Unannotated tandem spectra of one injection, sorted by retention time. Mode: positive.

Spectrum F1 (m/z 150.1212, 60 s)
135.103 999
134.096 550
120.079 224
136.108 209
104.010 199
107.073 162
107.093 137
148.110 129
134.941 127
118.067 109

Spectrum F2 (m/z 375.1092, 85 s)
199.057 999
222.899 220
302.348 214
240.891 211
162.915 207
257.228 207
155.004 185
269.075 179
200.056 175
201.061 156

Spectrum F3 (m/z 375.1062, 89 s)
199.057 999
200.060 241
223.937 192
193.019 181
225.913 159
205.979 137
112.990 118
154.994 96
115.920 82
175.887 71

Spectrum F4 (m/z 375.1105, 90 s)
199.056 999
200.057 171
166.943 143
206.988 138
289.869 134
202.067 130
198.928 127
240.907 127
155.106 125
162.963 121

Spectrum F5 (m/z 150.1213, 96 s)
135.104 999
134.095 551
120.079 334
121.076 257
136.110 211
106.062 203
108.082 124
150.124 124
105.033 122
100.974 114

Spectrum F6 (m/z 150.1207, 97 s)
134.096 999
135.104 774
98.976 293
134.941 231
107.076 200
150.122 188
120.083 185
117.071 166
77.011 163
104.909 136

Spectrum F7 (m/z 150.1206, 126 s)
135.104 999
134.095 699
120.080 279
136.932 151
119.069 148
105.058 146
116.059 146
136.104 141
95.073 133
107.068 133

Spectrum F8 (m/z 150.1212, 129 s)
135.104 999
134.096 418
120.081 260
138.094 102
122.098 97
134.070 92
136.108 90
118.062 89
134.940 81
137.146 65

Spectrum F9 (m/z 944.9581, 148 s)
199.054 999
328.926 879
645.756 859
495.079 799
192.952 739
886.151 659
658.783 620
924.363 599
894.702 520
532.717 440

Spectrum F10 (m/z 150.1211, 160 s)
135.104 999
134.095 637
120.080 247
116.931 150
119.924 120
106.002 111
92.057 109
98.974 109
134.850 107
118.062 99

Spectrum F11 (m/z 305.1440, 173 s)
121.071 999
269.062 894
147.984 855
125.054 789
244.927 776
171.030 749
263.896 749
136.074 723
168.911 697
98.972 684

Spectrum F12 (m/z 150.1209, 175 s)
135.104 999
134.097 388
136.106 215
120.082 172
118.065 78
67.014 49
97.970 41
99.001 40
133.090 40
119.073 38

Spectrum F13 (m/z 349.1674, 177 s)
224.912 999
185.048 841
179.036 815
223.077 802
332.847 802
277.905 789
240.079 776
189.036 762
214.144 750
231.075 697

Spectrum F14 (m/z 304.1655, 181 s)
136.060 999
162.078 323
97.967 218
105.031 211
134.943 201
221.040 195
198.915 191
228.105 188
218.070 185
215.924 181

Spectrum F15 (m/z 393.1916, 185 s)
145.057 999
149.023 966
153.060 804
231.035 706
232.108 695
247.064 673
209.118 662
223.028 662
358.857 662
175.072 651

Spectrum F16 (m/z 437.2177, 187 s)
228.034 999
291.939 938
232.059 780
325.927 768
237.064 755
191.017 743
204.115 743
182.099 731
167.033 719
175.080 719

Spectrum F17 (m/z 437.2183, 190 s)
215.974 999
313.068 928
349.175 928
230.042 899
237.144 871
268.012 871
275.073 842
297.138 828
155.081 813
435.201 785

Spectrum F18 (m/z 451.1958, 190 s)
238.052 999
253.085 929
313.132 900
219.024 844
219.099 774
237.070 774
249.030 774
389.150 774
158.069 746
130.093 732

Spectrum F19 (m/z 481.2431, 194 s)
118.088 999
224.083 999
281.046 999
155.022 933
295.113 841
221.120 828
252.911 815
399.985 815
249.981 789
159.079 775

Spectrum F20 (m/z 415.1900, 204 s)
219.099 999
220.101 184
237.108 114
283.021 79
246.087 76
294.065 74
223.015 73
159.117 72
185.003 70
242.067 70

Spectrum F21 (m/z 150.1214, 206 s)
135.104 999
134.095 534
120.080 298
136.109 193
98.980 112
69.982 95
119.073 95
106.067 85
116.931 69
118.068 69

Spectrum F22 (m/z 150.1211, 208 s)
135.103 999
134.096 563
120.081 317
121.082 113
136.104 109
104.046 76
119.073 72
133.090 72
107.074 62
128.058 53

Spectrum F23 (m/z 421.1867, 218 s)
349.184 999
331.173 498
205.132 248
337.247 232
332.041 222
187.057 206
345.070 206
267.155 203
257.099 190
293.052 190

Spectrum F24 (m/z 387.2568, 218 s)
205.130 999
178.119 294
206.133 121
223.138 61
196.132 45
179.120 38
240.048 36
160.992 30
268.836 29
105.943 28

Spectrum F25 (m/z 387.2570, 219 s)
205.130 999
178.120 194
206.133 148
223.138 41
179.122 35
205.088 32
198.137 29
219.115 29
101.058 29
125.094 28

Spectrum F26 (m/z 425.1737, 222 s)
224.087 999
99.045 351
143.001 251
395.184 227
232.066 220
165.064 217
364.053 217
367.143 214
407.218 214
112.999 200

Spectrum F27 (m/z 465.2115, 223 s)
375.197 999
204.994 842
272.052 819
393.209 819
125.069 797
265.983 797
291.912 797
197.896 752
251.123 707
394.212 707

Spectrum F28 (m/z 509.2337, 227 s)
507.257 999
437.240 806
118.086 635
140.077 542
353.300 542
301.092 511
313.107 504
327.027 488
406.683 488
238.042 480

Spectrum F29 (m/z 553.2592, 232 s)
516.089 999
241.135 937
382.917 862
138.091 812
175.109 775
350.900 775
398.041 762
118.079 750
118.109 737
166.131 737

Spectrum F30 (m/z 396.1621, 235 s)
360.205 999
361.206 793
259.059 558
253.161 551
215.109 514
287.920 507
149.059 463
251.120 463
261.094 441
149.134 426

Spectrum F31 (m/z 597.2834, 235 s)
487.115 999
214.179 985
173.064 957
261.094 944
337.149 874
362.190 860
259.082 847
443.099 847
174.055 832
331.190 805

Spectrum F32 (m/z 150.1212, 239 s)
135.103 999
134.097 723
136.109 236
120.080 165
106.068 101
121.082 98
137.116 66
107.073 60
91.918 56
92.057 56

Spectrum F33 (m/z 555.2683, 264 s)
289.139 999
229.119 175
290.145 107
227.024 66
271.083 62
291.095 62
369.078 62
372.139 61
143.027 54
365.147 54

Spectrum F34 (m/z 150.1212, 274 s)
135.104 999
134.096 440
120.080 169
136.108 118
107.070 72
135.129 31
106.065 30
91.051 30
118.070 29
103.054 28

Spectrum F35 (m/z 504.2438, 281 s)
305.136 999
424.247 835
487.268 783
289.141 619
486.245 574
421.195 544
469.173 522
197.082 500
203.058 492
149.063 470

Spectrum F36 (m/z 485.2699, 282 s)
412.283 999
413.286 479
430.295 404
474.250 179
295.246 168
450.301 159
466.314 156
338.249 139
320.240 137
238.132 136

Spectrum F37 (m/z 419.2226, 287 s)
221.113 999
119.048 186
239.126 111
137.061 75
256.077 75
294.103 75
190.061 70
385.163 68
246.993 65
128.988 64

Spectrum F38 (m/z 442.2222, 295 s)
226.068 999
227.068 249
186.087 183
135.040 156
190.050 150
179.109 147
237.154 145
278.789 145
119.089 136
131.055 136

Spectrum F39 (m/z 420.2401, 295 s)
138.055 999
126.056 351
144.066 340
186.073 284
187.085 120
109.027 117
96.045 116
293.970 82
375.199 78
127.043 77

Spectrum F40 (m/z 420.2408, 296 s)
138.055 999
119.054 475
168.067 403
139.058 300
137.051 251
111.046 245
144.093 245
309.123 241
231.102 238
127.038 227

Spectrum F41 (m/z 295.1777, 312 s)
137.059 999
161.092 215
175.110 191
147.115 167
135.084 151
157.095 133
105.070 127
250.906 127
133.098 125
173.122 125

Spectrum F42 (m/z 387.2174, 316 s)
245.064 999
279.151 984
291.192 954
105.067 909
109.067 894
171.080 894
232.936 894
224.145 865
357.175 865
257.010 850

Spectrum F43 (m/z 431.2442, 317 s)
224.113 999
255.106 985
194.027 971
161.098 956
232.924 899
147.078 885
229.074 885
229.119 871
262.154 871
353.270 856

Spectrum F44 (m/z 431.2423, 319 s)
381.264 999
165.058 973
109.105 946
310.282 946
274.156 893
167.048 879
190.132 866
329.126 826
173.092 813
188.919 813

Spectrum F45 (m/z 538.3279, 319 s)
184.071 999
104.108 166
171.138 159
129.076 127
368.036 122
307.149 117
398.121 117
259.076 115
185.081 104
389.884 102

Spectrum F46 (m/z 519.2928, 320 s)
517.310 999
207.109 877
327.871 768
239.091 756
299.121 756
255.122 743
386.963 743
264.165 731
314.175 695
476.166 682

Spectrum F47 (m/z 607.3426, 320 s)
305.982 999
426.152 943
547.311 900
194.107 887
448.652 858
494.797 858
223.119 844
509.312 844
496.197 830
376.186 816

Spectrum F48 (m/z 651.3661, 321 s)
147.085 999
207.097 971
290.978 888
245.055 874
384.153 833
588.310 833
290.008 819
194.118 805
649.373 805
256.153 791

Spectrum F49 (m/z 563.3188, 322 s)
118.086 999
561.331 450
502.279 338
226.027 269
501.264 269
141.056 258
181.083 250
304.129 246
389.044 246
426.263 246

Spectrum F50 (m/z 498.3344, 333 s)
104.106 999
184.072 756
185.078 298
125.000 295
246.115 234
258.115 234
280.112 221
210.098 202
333.032 202
417.214 199

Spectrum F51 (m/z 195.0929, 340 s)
121.029 999
95.049 442
107.048 208
110.000 190
118.035 188
122.033 185
137.064 164
171.041 164
93.033 149
118.926 144

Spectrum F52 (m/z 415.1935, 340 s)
119.085 999
120.087 229
104.107 186
323.234 148
195.095 145
371.217 145
99.041 141
301.168 141
305.230 137
160.077 135

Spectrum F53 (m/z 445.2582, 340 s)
265.138 999
132.985 856
243.147 856
226.958 785
115.043 773
385.292 773
325.245 749
205.057 737
145.096 726
235.058 726

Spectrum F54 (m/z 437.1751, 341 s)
165.096 999
157.102 811
313.135 787
142.953 764
121.102 752
105.043 729
155.111 729
321.223 705
363.222 705
261.098 693

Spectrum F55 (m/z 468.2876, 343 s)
184.073 999
104.107 339
285.243 120
277.192 117
450.290 102
185.074 98
258.107 90
267.087 89
353.293 85
109.069 80

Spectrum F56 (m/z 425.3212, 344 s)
150.031 999
123.119 322
184.072 322
189.121 311
171.119 253
135.077 250
95.087 246
279.211 246
185.126 226
198.136 222

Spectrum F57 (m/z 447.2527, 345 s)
235.129 999
253.138 214
236.134 178
172.013 113
126.035 69
104.109 68
291.188 66
397.735 66
171.111 65
97.102 63

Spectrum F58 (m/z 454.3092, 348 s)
104.108 999
184.070 656
326.269 312
281.230 205
223.071 143
231.142 139
212.093 137
201.169 134
172.005 132
241.117 132

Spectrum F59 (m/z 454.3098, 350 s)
104.108 999
184.073 684
124.995 307
118.085 276
327.270 270
239.121 242
345.268 203
175.071 200
183.112 200
225.139 197

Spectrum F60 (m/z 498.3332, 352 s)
104.108 999
326.307 669
184.073 502
266.279 428
181.026 372
327.304 318
420.285 300
496.229 268
411.143 226
153.056 202

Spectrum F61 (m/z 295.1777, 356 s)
137.059 999
119.087 198
109.063 177
165.091 175
145.096 148
111.043 131
109.099 126
216.152 124
55.989 122
135.114 122

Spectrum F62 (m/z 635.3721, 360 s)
184.074 999
320.254 629
459.363 487
139.113 454
158.963 441
227.087 421
266.035 402
441.221 396
575.296 396
349.184 389

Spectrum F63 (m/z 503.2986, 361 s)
256.027 999
298.939 973
127.036 920
184.090 920
247.135 907
217.079 868
361.270 855
211.092 815
433.216 815
172.123 802

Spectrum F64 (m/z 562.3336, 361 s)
184.072 999
104.110 813
189.053 713
132.104 596
232.075 519
269.119 503
445.362 503
559.403 503
394.912 496
521.249 496

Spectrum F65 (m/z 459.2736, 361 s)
184.070 999
186.137 524
133.103 509
175.110 495
195.035 346
275.202 331
149.062 326
305.207 326
236.085 321
147.119 316

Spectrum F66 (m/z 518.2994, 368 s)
146.981 999
313.273 899
459.248 605
460.251 177
314.278 145
335.251 93
320.253 82
457.235 68
311.254 56
257.245 52

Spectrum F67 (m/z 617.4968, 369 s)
320.254 999
321.256 182
318.236 145
184.074 72
351.164 72
426.723 54
277.142 50
366.693 48
390.883 48
147.080 45

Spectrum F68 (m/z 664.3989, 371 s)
184.069 999
395.275 656
391.138 612
373.219 596
301.144 522
649.144 507
123.041 492
104.109 470
344.696 462
447.218 462

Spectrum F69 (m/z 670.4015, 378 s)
184.073 999
185.074 104
652.411 51
124.998 29
668.398 24
147.083 21

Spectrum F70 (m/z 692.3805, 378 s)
633.337 999
184.070 472
318.241 331
634.344 264
615.321 237
510.346 234
376.263 208
177.053 205
534.051 196
671.838 196

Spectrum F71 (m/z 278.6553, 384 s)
104.106 999
192.959 583
112.991 500
236.984 470
184.073 466
210.967 420
95.085 380
228.979 376
162.948 370
136.934 316

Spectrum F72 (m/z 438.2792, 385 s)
266.284 999
361.256 237
284.292 227
184.076 201
155.007 197
285.297 166
364.258 139
195.138 136
385.090 130
361.117 120

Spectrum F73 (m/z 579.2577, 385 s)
353.268 999
184.073 439
249.004 187
230.990 150
168.071 142
341.056 134
355.268 130
371.197 106
354.267 100
149.024 99

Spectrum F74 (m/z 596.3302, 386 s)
184.073 999
185.075 110
125.000 45
310.310 36
413.290 21
104.111 20

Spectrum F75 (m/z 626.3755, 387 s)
184.073 999
185.074 115
104.108 110
124.997 70
264.033 62
145.091 60
445.279 58
296.114 56
482.371 54
549.734 52

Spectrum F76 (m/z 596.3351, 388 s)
184.072 999
318.235 183
537.305 121
185.077 111
482.360 101
189.079 95
229.035 80
105.111 79
526.267 73
71.062 70

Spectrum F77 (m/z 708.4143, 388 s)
184.073 999
104.108 238
706.435 125
185.075 110
705.401 101
647.353 80
424.199 73
632.367 70
222.104 68
663.356 66

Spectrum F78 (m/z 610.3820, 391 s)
184.072 999
553.296 328
185.074 101
453.274 100
341.208 74
104.107 71
554.310 60
467.300 54
608.415 52
138.096 47

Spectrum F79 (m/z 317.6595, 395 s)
170.996 999
104.109 520
184.074 485
180.960 376
192.956 340
207.021 308
254.999 292
258.032 292
152.984 286
296.058 280

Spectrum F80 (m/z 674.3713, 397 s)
184.072 999
613.314 788
615.322 701
614.322 434
616.330 281
491.330 261
489.309 248
672.385 168
125.000 150
672.437 144

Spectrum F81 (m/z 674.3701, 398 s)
184.073 999
613.309 535
615.321 523
489.318 282
672.408 257
672.430 249
614.318 228
491.331 192
333.127 190
526.301 185

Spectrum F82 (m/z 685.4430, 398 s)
227.199 999
184.071 407
228.203 251
133.085 243
619.404 214
629.345 188
683.434 166
502.757 135
177.122 128
454.192 126

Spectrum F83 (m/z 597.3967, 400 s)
184.073 999
227.200 743
228.204 135
185.078 114
133.084 83
159.074 69
595.313 55
320.253 53
577.134 44
595.409 44

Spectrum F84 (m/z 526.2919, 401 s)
184.073 999
185.075 125
341.304 113
124.999 73
342.306 37
227.197 23
186.076 23

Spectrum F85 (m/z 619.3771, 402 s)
320.254 999
184.073 325
321.258 198
559.304 74
617.404 51
455.217 51
561.315 51
203.056 48
304.167 45
455.255 42

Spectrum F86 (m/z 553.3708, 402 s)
227.199 999
133.087 183
228.201 157
289.154 101
184.073 98
158.082 96
198.033 95
116.070 77
247.146 75
283.055 73

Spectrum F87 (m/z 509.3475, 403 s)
227.200 999
184.069 253
228.203 178
338.303 163
339.297 106
104.108 103
229.205 97
507.276 93
264.867 86
103.040 77

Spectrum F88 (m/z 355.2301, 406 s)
155.000 999
135.119 940
109.063 909
172.944 880
180.965 880
129.067 835
162.004 835
169.006 835
227.024 835
183.984 820

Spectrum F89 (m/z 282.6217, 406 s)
136.931 999
154.944 627
184.073 578
192.955 350
246.983 344
210.967 275
149.024 270
240.098 267
104.108 261
228.978 242

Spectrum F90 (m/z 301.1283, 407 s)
184.073 999
136.933 651
104.108 627
112.990 356
118.922 248
162.944 244
180.959 235
154.942 233
198.967 182
166.062 155

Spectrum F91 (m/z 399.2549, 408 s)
184.072 999
167.044 925
158.038 859
224.111 496
240.096 481
236.988 474
104.122 459
132.004 459
157.096 444
163.951 444

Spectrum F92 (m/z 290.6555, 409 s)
112.990 999
184.072 717
227.197 658
208.006 376
257.132 333
149.035 329
167.041 329
260.153 329
95.089 295
158.032 295

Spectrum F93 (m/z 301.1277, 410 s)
136.934 999
184.074 655
112.989 506
104.107 338
210.968 295
228.980 282
154.941 270
162.948 258
105.106 242
192.956 236

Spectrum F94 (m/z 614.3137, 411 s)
184.071 999
487.277 825
546.348 691
573.279 546
475.300 359
104.106 298
124.996 261
459.253 243
459.266 240
558.323 235

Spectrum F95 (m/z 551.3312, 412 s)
341.302 999
207.996 891
461.264 774
337.196 764
489.278 764
342.308 744
462.781 744
184.092 725
504.294 715
163.111 705

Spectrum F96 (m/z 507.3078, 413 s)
184.071 999
168.079 613
467.305 613
505.290 606
235.129 558
129.047 517
146.984 496
118.088 475
324.083 475
478.218 420

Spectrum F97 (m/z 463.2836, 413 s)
184.075 999
125.000 468
379.180 308
321.141 303
156.074 295
231.054 295
215.098 287
407.162 282
377.252 278
211.062 270

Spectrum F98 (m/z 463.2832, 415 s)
184.075 999
269.193 618
151.033 610
99.045 592
270.059 583
207.048 566
100.084 548
303.224 548
118.088 539
239.070 539

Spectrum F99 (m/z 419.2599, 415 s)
104.109 999
353.202 981
371.216 778
118.088 672
227.185 646
146.107 619
147.917 592
154.069 557
156.091 548
225.127 548

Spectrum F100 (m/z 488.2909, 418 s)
445.267 999
176.991 412
446.272 251
195.001 135
145.998 82
294.321 51
365.303 44
366.305 40
428.259 38
427.255 38

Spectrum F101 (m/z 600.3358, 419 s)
473.299 999
532.373 411
474.303 232
104.108 211
533.373 138
475.311 118
451.254 111
495.262 97
544.304 93
444.390 84

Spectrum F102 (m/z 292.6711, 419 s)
210.967 999
192.956 937
154.938 801
136.930 765
228.977 502
162.945 372
172.951 364
104.106 288
275.176 203
251.075 198

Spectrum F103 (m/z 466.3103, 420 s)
294.315 999
295.318 251
312.324 208
392.291 110
155.010 106
296.319 65
313.327 52
448.322 40
98.984 32
393.293 28

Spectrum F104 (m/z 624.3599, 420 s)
184.073 999
185.077 109
441.323 53
569.325 51
186.078 51
286.999 39
622.398 34
330.210 33
200.946 32
464.354 32

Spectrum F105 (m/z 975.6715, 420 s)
510.390 999
532.374 553
104.108 419
511.393 328
473.304 209
512.407 207
972.595 172
518.293 169
391.147 156
563.381 156

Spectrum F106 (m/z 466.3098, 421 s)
294.314 999
312.325 470
295.318 347
392.293 216
155.009 206
313.326 120
463.319 105
184.071 95
448.311 88
296.318 71

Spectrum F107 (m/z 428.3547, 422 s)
145.097 999
184.073 999
160.119 853
223.153 805
118.085 708
162.113 698
160.074 689
191.178 669
227.158 669
158.103 640

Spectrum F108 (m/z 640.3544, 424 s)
184.073 999
341.304 891
342.306 348
185.076 253
583.339 128
585.310 118
146.979 111
459.345 88
410.820 83
525.367 82

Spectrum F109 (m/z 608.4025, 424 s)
184.073 999
214.135 113
125.003 100
427.274 100
124.048 97
281.153 97
494.301 97
512.992 94
156.144 87
289.137 87

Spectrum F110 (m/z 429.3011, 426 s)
184.074 999
127.029 958
349.280 878
177.159 706
135.040 696
95.089 686
163.148 686
104.103 666
161.099 656
173.093 656

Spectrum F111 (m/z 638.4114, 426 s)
184.074 999
341.304 156
342.307 106
125.002 77
186.083 66
185.078 61
216.124 61
168.082 61
511.403 47
296.014 45

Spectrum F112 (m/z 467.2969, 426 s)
294.317 999
184.071 688
465.325 488
314.345 461
281.975 383
339.309 377
217.166 372
259.256 372
367.182 366
392.301 361

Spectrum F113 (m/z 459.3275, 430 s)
399.287 999
400.289 742
381.283 538
211.146 239
105.070 227
459.334 210
283.209 207
401.293 196
124.996 176
201.118 172

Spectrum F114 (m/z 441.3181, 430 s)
384.310 999
395.204 858
174.108 838
383.316 827
112.082 747
151.078 737
199.118 717
107.089 656
159.120 656
151.019 646

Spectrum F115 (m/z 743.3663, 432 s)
483.364 999
184.073 740
484.368 422
740.401 309
341.313 221
307.221 201
200.105 186
185.075 176
722.415 168
143.072 163

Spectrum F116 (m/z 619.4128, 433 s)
184.072 999
617.378 334
445.252 260
557.335 248
193.116 228
294.314 200
146.051 197
306.981 194
196.089 191
185.078 188

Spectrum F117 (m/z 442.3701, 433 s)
184.072 999
123.116 610
196.103 539
211.074 467
303.678 460
187.161 435
282.175 435
147.102 415
150.061 415
222.133 415

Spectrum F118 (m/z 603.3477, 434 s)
445.267 999
488.338 897
488.302 816
382.333 805
397.335 673
157.065 663
447.186 642
195.001 632
397.783 632
316.016 612

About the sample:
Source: Acropora yongei
Acquired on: maXis
Method: C18 UPLC, positive ESI, maXis Q-TOF
Extract: 70% methanol
Material: coral tissue extract
Study: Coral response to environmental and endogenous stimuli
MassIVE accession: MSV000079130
